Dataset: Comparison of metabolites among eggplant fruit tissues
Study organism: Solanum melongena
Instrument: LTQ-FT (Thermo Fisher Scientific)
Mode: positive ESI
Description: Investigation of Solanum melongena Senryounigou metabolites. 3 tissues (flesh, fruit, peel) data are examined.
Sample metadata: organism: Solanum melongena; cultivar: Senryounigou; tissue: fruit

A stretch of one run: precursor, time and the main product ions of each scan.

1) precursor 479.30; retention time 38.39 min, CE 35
{"ions": [[245.37,18],[263.36,47],[306.34,17],[337.31,685],[338.39,185],[339.46,13],[417.26,34],[460.18,1000],[461.20,247],[462.36,30]]}

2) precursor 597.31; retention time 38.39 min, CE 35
{"ions": [[245.35,11],[261.19,19],[317.36,19],[335.26,33],[337.33,1000],[338.37,26],[561.27,148],[579.13,233]]}

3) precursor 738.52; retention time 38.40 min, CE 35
{"ions": [[595.42,23],[597.49,1000],[598.57,390]]}

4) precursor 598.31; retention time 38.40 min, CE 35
{"ions": [[317.24,10],[335.08,20],[337.35,1000],[338.37,241],[561.24,124],[562.27,29],[579.09,271],[580.15,48]]}

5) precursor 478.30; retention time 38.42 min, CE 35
{"ions": [[155.05,13],[245.29,26],[263.25,56],[306.37,16],[337.35,791],[338.44,132],[417.09,37],[460.23,1000],[461.22,193]]}

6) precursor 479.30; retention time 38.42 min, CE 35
{"ions": [[245.37,25],[263.27,45],[306.44,13],[337.33,784],[338.34,159],[339.43,14],[417.11,57],[460.24,1000],[461.32,216],[462.19,15]]}

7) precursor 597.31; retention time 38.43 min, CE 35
{"ions": [[245.37,19],[261.10,20],[317.12,27],[335.17,36],[337.36,1000],[338.32,22],[425.62,10],[561.24,118],[579.18,247]]}

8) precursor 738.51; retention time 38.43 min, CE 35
{"ions": [[595.60,21],[597.48,1000],[598.46,344]]}

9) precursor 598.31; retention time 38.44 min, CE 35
{"ions": [[245.28,16],[317.11,17],[335.27,32],[337.35,1000],[338.43,175],[507.39,12],[561.19,106],[562.31,31],[579.10,271],[580.14,49]]}

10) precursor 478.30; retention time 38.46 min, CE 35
{"ions": [[155.15,13],[245.30,27],[263.33,53],[306.45,22],[337.38,833],[338.36,146],[417.20,37],[460.27,1000],[461.31,161]]}

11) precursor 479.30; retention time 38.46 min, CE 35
{"ions": [[245.32,26],[263.37,54],[306.46,19],[337.31,783],[338.33,186],[339.43,14],[417.30,41],[460.24,1000],[461.19,219],[462.24,25]]}

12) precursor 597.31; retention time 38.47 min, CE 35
{"ions": [[175.18,13],[243.10,11],[245.28,16],[263.40,18],[317.22,21],[335.09,32],[337.41,1000],[338.43,52],[539.58,11],[561.22,105],[577.70,14],[579.11,267],[580.31,14]]}

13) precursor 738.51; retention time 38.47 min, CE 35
{"ions": [[595.44,22],[597.47,1000],[598.59,349]]}

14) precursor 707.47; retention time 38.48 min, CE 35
{"ions": [[316.69,16],[317.46,38],[540.52,10],[577.36,18],[595.50,1000],[596.47,177],[613.74,17],[689.49,26]]}

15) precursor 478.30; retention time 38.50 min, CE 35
{"ions": [[245.33,21],[263.39,46],[264.44,10],[306.41,31],[337.33,902],[338.39,183],[417.19,46],[418.36,14],[460.27,1000],[461.36,198]]}

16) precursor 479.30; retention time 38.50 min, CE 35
{"ions": [[245.29,16],[263.35,51],[306.50,13],[337.37,745],[338.35,140],[339.45,16],[417.24,52],[460.28,1000],[461.26,219],[462.40,31]]}

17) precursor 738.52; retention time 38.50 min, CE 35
{"ions": [[595.36,27],[597.47,1000],[598.48,372]]}

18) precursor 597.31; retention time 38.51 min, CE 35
{"ions": [[261.25,22],[299.53,11],[317.16,32],[319.23,13],[335.18,39],[337.33,1000],[338.36,29],[503.69,11],[521.54,11],[541.66,10],[561.19,133],[562.28,19],[579.19,173]]}

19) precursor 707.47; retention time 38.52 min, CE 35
{"ions": [[315.29,11],[317.38,41],[335.29,12],[521.64,16],[539.63,12],[576.97,14],[595.48,1000],[596.54,222],[613.48,19],[689.55,12]]}

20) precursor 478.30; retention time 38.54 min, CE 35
{"ions": [[155.19,13],[245.36,26],[263.30,62],[306.45,17],[337.35,878],[338.39,146],[417.19,42],[418.13,11],[460.28,1000],[461.22,167]]}

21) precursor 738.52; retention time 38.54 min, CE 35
{"ions": [[595.51,17],[597.51,1000],[598.53,372]]}

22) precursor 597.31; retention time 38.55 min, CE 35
{"ions": [[239.33,14],[245.44,20],[261.11,57],[263.23,20],[315.41,13],[317.41,69],[318.42,12],[335.15,37],[337.32,1000],[338.33,50],[401.65,11],[407.53,11],[434.43,11],[561.19,108],[578.58,35],[579.22,170],[580.03,12]]}

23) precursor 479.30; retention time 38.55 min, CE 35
{"ions": [[155.09,12],[245.38,17],[263.31,35],[306.30,19],[337.38,825],[338.33,172],[339.38,18],[417.18,52],[460.20,1000],[461.21,229],[462.33,25]]}

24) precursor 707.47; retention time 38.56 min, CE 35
{"ions": [[317.37,61],[335.37,12],[521.58,11],[559.58,12],[577.49,14],[595.49,1000],[596.58,238],[689.47,13]]}

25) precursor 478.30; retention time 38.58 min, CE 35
{"ions": [[155.06,11],[245.34,27],[263.28,57],[306.53,19],[337.38,943],[338.41,147],[417.02,55],[460.22,1000],[461.18,157]]}

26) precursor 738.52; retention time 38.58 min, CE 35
{"ions": [[595.55,20],[597.45,1000],[598.48,362]]}

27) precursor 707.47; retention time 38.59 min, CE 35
{"ions": [[317.39,20],[335.28,16],[521.58,30],[539.41,12],[559.52,17],[577.69,21],[595.49,1000],[596.52,219],[613.66,17]]}

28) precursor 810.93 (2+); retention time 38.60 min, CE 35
{"ions": [[308.21,43],[439.14,20],[456.22,22],[538.38,16],[555.34,15],[609.44,15],[657.90,21],[666.09,153],[667.15,18],[671.11,17],[680.07,614],[681.07,136],[681.96,16],[722.67,179],[723.51,17],[724.11,16],[727.63,46],[736.66,1000],[737.64,195],[780.37,23],[788.07,160],[789.02,68],[792.78,36],[793.66,87],[994.49,42],[995.49,34],[1065.50,62],[1066.52,55],[1067.68,17],[1164.60,165],[1165.58,99],[1166.51,30],[1221.59,90],[1222.57,54],[1223.65,19],[1358.66,15]]}

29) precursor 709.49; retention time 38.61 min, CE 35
{"ions": [[315.22,11],[317.28,39],[318.35,11],[335.57,11],[522.48,15],[539.53,15],[559.67,13],[579.50,16],[595.52,598],[596.51,483],[597.55,1000],[598.54,186],[613.73,21],[689.68,12],[691.53,16]]}

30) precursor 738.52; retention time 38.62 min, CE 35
{"ions": [[595.53,14],[597.49,1000],[598.45,362]]}
